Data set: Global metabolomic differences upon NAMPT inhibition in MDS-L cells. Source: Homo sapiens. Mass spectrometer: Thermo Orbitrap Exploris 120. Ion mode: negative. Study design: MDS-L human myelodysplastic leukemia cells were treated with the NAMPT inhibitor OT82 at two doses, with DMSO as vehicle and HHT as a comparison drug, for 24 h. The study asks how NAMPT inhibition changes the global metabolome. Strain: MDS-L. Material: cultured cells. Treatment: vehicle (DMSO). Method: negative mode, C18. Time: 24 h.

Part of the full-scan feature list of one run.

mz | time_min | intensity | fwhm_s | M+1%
201.906 | 2.01 | 3.8e4 | 2 | -
404.156 | 2.01 | 8.9e4 | 5 | -
169.123 | 2.01 | 6.1e4 | 4 | -
104.954 | 2.01 | 5.2e4 | 2 | -
528.309 | 2.01 | 5.1e4 | 2 | -
251.060 | 2.01 | 5.0e4 | 2 | -
366.221 | 2.02 | 3.7e5 | 1 | -
321.211 | 2.02 | 2.3e5 | 2 | -
136.863 | 2.02 | 1.5e5 | 2 | -
152.035 | 2.02 | 1.3e5 | 3 | -
175.076 | 2.02 | 9.2e4 | 4 | -
483.261 | 2.02 | 8.7e4 | 7 | -
371.226 | 2.02 | 6.7e4 | 15 | -
219.088 | 2.02 | 6.4e4 | 14 | -
345.228 | 2.02 | 5.6e4 | 5 | -
187.061 | 2.02 | 5.3e4 | 3 | -
361.150 | 2.02 | 4.5e4 | 4 | -
425.258 | 2.02 | 2.4e5 | 1 | -
351.221 | 2.02 | 1.4e5 | 2 | -
317.124 | 2.02 | 5.6e4 | 2 | -
213.077 | 2.02 | 5.5e4 | 3 | -
426.315 | 2.03 | 1.4e5 | 16 | -
269.176 | 2.03 | 6.0e4 | 7 | -
376.161 | 2.03 | 5.9e4 | 6 | -
492.346 | 2.03 | 5.1e4 | 2 | -
93.001 | 2.03 | 4.0e4 | 4 | -
422.328 | 2.03 | 3.5e5 | 11 | -
353.215 | 2.03 | 1.2e5 | 4 | -
513.310 | 2.03 | 9.1e4 | 2 | -
470.287 | 2.03 | 6.9e4 | 2 | -
503.108 | 2.03 | 6.3e4 | 11 | -
397.254 | 2.03 | 4.7e4 | 2 | -
199.134 | 2.03 | 4.6e4 | 5 | -
414.296 | 2.03 | 4.4e4 | 4 | -
163.076 | 2.04 | 3.3e5 | 4 | -
208.062 | 2.04 | 3.1e5 | 2 | -
412.299 | 2.04 | 1.2e5 | 14 | -
216.830 | 2.04 | 8.8e4 | 9 | -
236.879 | 2.04 | 8.7e4 | 8 | -
227.794 | 2.04 | 7.8e4 | 7 | -
182.955 | 2.04 | 6.7e4 | 11 | -
271.155 | 2.04 | 6.2e4 | 2 | -
171.066 | 2.04 | 6.1e4 | 5 | -
191.071 | 2.04 | 5.5e4 | 4 | -
814.559 | 2.04 | 4.3e4 | 1 | -
810.529 | 2.04 | 2.5e5 | 12 | -
245.845 | 2.04 | 1.3e5 | 5 | -
457.245 | 2.04 | 9.2e4 | 10 | -
330.292 | 2.04 | 5.6e4 | 5 | -
455.229 | 2.04 | 5.4e4 | 3 | -
464.374 | 2.04 | 5.2e4 | 3 | -
71.014 | 2.04 | 5.2e4 | 6 | -
367.099 | 2.04 | 4.8e4 | 1 | -
429.333 | 2.04 | 4.6e4 | 2 | -
462.198 | 2.04 | 4.2e4 | 4 | -
816.576 | 2.05 | 3.8e5 | 14 | 55
329.233 | 2.05 | 2.9e5 | 2 | -
778.560 | 2.05 | 2.1e5 | 12 | 52
247.843 | 2.05 | 1.1e5 | 6 | -
177.056 | 2.05 | 9.8e4 | 3 | -
418.172 | 2.05 | 9.0e4 | 3 | -
439.273 | 2.05 | 8.4e4 | 2 | -
839.563 | 2.05 | 6.8e4 | 10 | -
403.270 | 2.05 | 6.6e4 | 2 | -
265.093 | 2.05 | 6.2e4 | 2 | -
353.084 | 2.05 | 5.7e4 | 4 | -
413.166 | 2.05 | 5.3e4 | 4 | -
769.535 | 2.05 | 3.9e4 | 2 | -
826.560 | 2.05 | 1.5e5 | 12 | -
452.365 | 2.05 | 1.1e5 | 13 | -
794.583 | 2.05 | 1.1e5 | 9 | -
116.934 | 2.05 | 8.8e4 | 13 | -
868.607 | 2.05 | 8.6e4 | 11 | -
721.501 | 2.05 | 8.6e4 | 10 | -
156.912 | 2.05 | 7.9e4 | 11 | -
412.172 | 2.05 | 7.5e4 | 7 | -
435.224 | 2.05 | 7.0e4 | 6 | -
373.045 | 2.05 | 6.3e4 | 2 | -
249.841 | 2.05 | 6.3e4 | 3 | -
411.202 | 2.05 | 5.8e4 | 8 | -
479.394 | 2.05 | 5.6e4 | 3 | -
301.129 | 2.05 | 5.5e4 | 6 | -
460.183 | 2.05 | 5.3e4 | 3 | -
239.092 | 2.05 | 5.0e4 | 2 | -
349.091 | 2.05 | 4.6e4 | 3 | -
392.156 | 2.05 | 3.7e4 | 2 | -
147.947 | 2.06 | 3.6e5 | 11 | -
229.181 | 2.06 | 2.4e5 | 3 | -
149.945 | 2.06 | 1.6e5 | 11 | -
478.294 | 2.06 | 1.5e5 | 3 | -
802.560 | 2.06 | 1.3e5 | 12 | 54
762.585 | 2.06 | 1.2e5 | 9 | -
297.047 | 2.06 | 1.1e5 | 2 | -
238.877 | 2.06 | 7.6e4 | 9 | -
339.181 | 2.06 | 7.5e4 | 6 | -
427.234 | 2.06 | 5.6e4 | 4 | -
333.156 | 2.06 | 5.5e4 | 5 | -
173.082 | 2.06 | 5.3e4 | 18 | -
383.208 | 2.06 | 5.3e4 | 6 | -
427.318 | 2.06 | 5.0e4 | 3 | -
